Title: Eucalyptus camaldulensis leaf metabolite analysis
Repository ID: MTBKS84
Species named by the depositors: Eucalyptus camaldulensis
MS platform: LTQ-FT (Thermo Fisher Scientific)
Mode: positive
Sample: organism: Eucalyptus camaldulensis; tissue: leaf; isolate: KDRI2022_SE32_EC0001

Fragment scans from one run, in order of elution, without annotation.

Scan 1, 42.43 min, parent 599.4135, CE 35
25-100%:
507.339 581.463
5-25%:
221.160 281.242 441.383 563.479
0-5%:
207.256 209.182 233.195 237.302 247.229 299.329 364.293 377.338 391.403 415.357 489.389 493.337

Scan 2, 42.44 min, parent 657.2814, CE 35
25-100%:
363.266 407.105
0-5%:
275.173 613.290

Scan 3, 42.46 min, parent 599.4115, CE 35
25-100%:
507.348 581.486
5-25%:
221.145 281.219 377.265 391.216 441.310 563.441
0-5%:
207.150 225.210 233.181 237.201 299.214 359.247 364.338 415.402 489.391 493.444

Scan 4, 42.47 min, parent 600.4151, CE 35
25-100%:
507.336 508.364 581.371 582.384
5-25%:
207.235 209.266 221.168 233.288 281.270 364.280 365.288 373.265 377.280 391.318 441.338 493.348 563.412 564.522

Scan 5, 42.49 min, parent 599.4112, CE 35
25-100%:
507.346 581.461
5-25%:
221.109 281.188 364.218 377.253 415.269 441.369 563.435
0-5%:
207.160 209.236 233.256 237.227 299.181 365.324 391.241 489.403 493.411

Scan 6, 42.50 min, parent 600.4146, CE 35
25-100%:
507.319 508.407 581.384 582.432
5-25%:
207.167 209.236 221.187 233.253 281.267 359.268 364.338 377.243 391.319 441.194 489.414 490.438 563.412 564.378

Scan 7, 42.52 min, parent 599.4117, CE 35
25-100%:
507.330 581.379
5-25%:
221.228 281.283 441.326 489.345 493.356 563.433
0-5%:
207.189 209.224 233.227 237.268 299.263 364.318 377.283 391.327 415.274 495.223

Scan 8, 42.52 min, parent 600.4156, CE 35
25-100%:
507.331 508.378 581.398 582.425
5-25%:
209.235 221.162 222.233 233.230 247.200 281.218 359.259 364.307 365.302 377.341 391.408 441.244 563.402 564.517

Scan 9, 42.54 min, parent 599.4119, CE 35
25-100%:
507.327 581.416
5-25%:
221.232 281.290 364.267 377.326 441.310 489.464 563.486
0-5%:
207.162 209.243 237.181 299.222 373.238 391.412 415.392 493.388 495.225

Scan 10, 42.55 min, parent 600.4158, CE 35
25-100%:
507.346 508.384 581.405 582.426
5-25%:
207.152 209.229 221.186 222.227 233.194 281.275 299.249 365.238 377.292 391.334 441.378 493.330 563.419 564.384

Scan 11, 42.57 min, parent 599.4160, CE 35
25-100%:
507.384 581.446
5-25%:
221.145 281.234 377.380 441.374 489.414 563.451
0-5%:
209.121 233.251 237.077 247.285 299.163 364.242 373.261 391.372 493.401 495.225

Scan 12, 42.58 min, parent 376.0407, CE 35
25-100%:
307.968

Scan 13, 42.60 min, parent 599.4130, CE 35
25-100%:
507.415 581.381
5-25%:
221.166 281.287 299.227 364.273 377.318 391.398 441.268 489.327 563.447
0-5%:
209.136 233.254 237.065 359.352 373.349 415.304 493.364

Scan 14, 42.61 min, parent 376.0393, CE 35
25-100%:
307.972

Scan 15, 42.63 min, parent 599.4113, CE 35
25-100%:
507.301 581.431
5-25%:
207.242 209.146 221.152 233.195 281.191 364.302 377.307 441.272 489.324 563.464
0-5%:
259.215 299.293 359.377 391.312 415.219 493.439

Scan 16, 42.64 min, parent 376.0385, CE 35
25-100%:
307.959

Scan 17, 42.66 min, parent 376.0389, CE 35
25-100%:
307.974

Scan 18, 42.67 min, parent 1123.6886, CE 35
25-100%:
1065.629
5-25%:
994.578 1105.637
0-5%:
863.492 898.549 1037.638 1066.643 1095.666

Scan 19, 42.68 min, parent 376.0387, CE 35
25-100%:
307.995

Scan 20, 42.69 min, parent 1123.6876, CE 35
25-100%:
1065.636 1105.667
5-25%:
994.592
0-5%:
863.444 1037.571 1066.614 1095.608

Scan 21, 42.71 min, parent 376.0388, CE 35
25-100%:
307.957

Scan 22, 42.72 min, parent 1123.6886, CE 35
25-100%:
1065.619
5-25%:
994.567 1105.663
0-5%:
863.505 1037.633 1066.594 1095.632

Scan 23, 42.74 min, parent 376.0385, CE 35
25-100%:
307.979

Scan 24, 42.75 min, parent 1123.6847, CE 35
25-100%:
1065.625
5-25%:
994.601 1105.664
0-5%:
863.422 1037.627 1066.647 1095.635

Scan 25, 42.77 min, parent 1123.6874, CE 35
25-100%:
1065.613
5-25%:
994.591 1105.662
0-5%:
863.466 1037.624 1066.646 1095.664

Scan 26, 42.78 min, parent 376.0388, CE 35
25-100%:
307.989

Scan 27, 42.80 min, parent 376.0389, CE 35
25-100%:
307.989

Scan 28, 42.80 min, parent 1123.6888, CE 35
25-100%:
1065.640
5-25%:
994.585 1105.653
0-5%:
863.428 1037.656 1066.625 1095.662

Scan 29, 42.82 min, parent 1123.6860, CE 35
25-100%:
1065.641 1105.647
5-25%:
994.595
0-5%:
863.513 1037.630 1066.625 1095.630

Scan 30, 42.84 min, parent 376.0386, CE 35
25-100%:
307.967

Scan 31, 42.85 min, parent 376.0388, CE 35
25-100%:
307.999

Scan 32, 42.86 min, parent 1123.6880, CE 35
25-100%:
1065.627 1105.659
5-25%:
994.611
0-5%:
863.431 1037.635 1066.689 1095.637

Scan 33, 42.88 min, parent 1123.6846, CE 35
25-100%:
1065.604
5-25%:
994.575 1105.641
0-5%:
863.546 1037.600 1066.627 1095.628

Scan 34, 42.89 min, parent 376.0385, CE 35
25-100%:
307.977

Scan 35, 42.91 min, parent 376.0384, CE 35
25-100%:
307.979

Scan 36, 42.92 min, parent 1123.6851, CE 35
25-100%:
1065.628
5-25%:
994.557 1105.666
0-5%:
1037.616 1066.668 1095.609

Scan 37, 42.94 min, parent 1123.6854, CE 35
25-100%:
1065.619
5-25%:
994.580 1105.660
0-5%:
863.503 1037.656 1066.620 1095.657

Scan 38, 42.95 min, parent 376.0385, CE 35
25-100%:
307.958

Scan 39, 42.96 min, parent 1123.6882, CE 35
25-100%:
1065.654
5-25%:
994.607 1105.666
0-5%:
1037.640 1066.713 1095.650

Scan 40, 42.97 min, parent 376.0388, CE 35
25-100%:
307.975

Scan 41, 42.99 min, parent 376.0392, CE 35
25-100%:
307.973

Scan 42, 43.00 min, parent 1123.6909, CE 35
25-100%:
1065.618 1105.667
5-25%:
994.600
0-5%:
863.535 1037.625 1066.626 1095.651

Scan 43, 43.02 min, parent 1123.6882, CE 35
25-100%:
1065.634
5-25%:
994.654 1105.657
0-5%:
863.522 1037.637 1066.610 1095.668

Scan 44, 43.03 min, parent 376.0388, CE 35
25-100%:
307.983

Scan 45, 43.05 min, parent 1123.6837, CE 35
25-100%:
1065.594
5-25%:
994.549 1105.644
0-5%:
863.491 1037.612 1066.613 1095.615

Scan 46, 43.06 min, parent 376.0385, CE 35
25-100%:
307.992

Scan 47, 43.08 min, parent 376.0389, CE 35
25-100%:
308.001

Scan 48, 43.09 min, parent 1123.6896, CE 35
25-100%:
1065.630
5-25%:
994.605 1105.666
0-5%:
863.503 1037.639 1066.704 1095.611

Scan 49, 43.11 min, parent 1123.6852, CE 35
25-100%:
1065.628
5-25%:
994.614 1105.656
0-5%:
863.498 1037.619 1066.613 1095.635

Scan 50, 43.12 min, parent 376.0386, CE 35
25-100%:
307.982

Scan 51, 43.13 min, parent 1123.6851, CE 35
25-100%:
1065.589
5-25%:
994.582 1105.674
0-5%:
863.472 1037.622 1066.637 1095.665

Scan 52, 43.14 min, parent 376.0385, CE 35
25-100%:
307.980

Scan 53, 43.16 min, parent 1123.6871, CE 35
25-100%:
1065.605
5-25%:
994.616 1105.636
0-5%:
863.522 1037.650 1066.625 1095.704

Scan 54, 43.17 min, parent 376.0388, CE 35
25-100%:
307.979

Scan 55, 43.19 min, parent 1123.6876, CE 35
25-100%:
1065.631 1105.639
5-25%:
994.602
0-5%:
863.429 1037.664 1066.616 1095.658

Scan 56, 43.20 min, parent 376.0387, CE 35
25-100%:
307.966

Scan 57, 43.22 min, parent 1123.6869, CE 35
25-100%:
1065.631 1105.643
5-25%:
994.594
0-5%:
863.441 1037.598 1066.610 1095.625

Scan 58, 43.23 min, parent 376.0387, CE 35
25-100%:
307.991

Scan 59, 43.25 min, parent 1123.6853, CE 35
25-100%:
1065.626
5-25%:
994.601 1105.662
0-5%:
863.499 1037.599 1066.702 1095.681

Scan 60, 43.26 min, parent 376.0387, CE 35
25-100%:
307.951
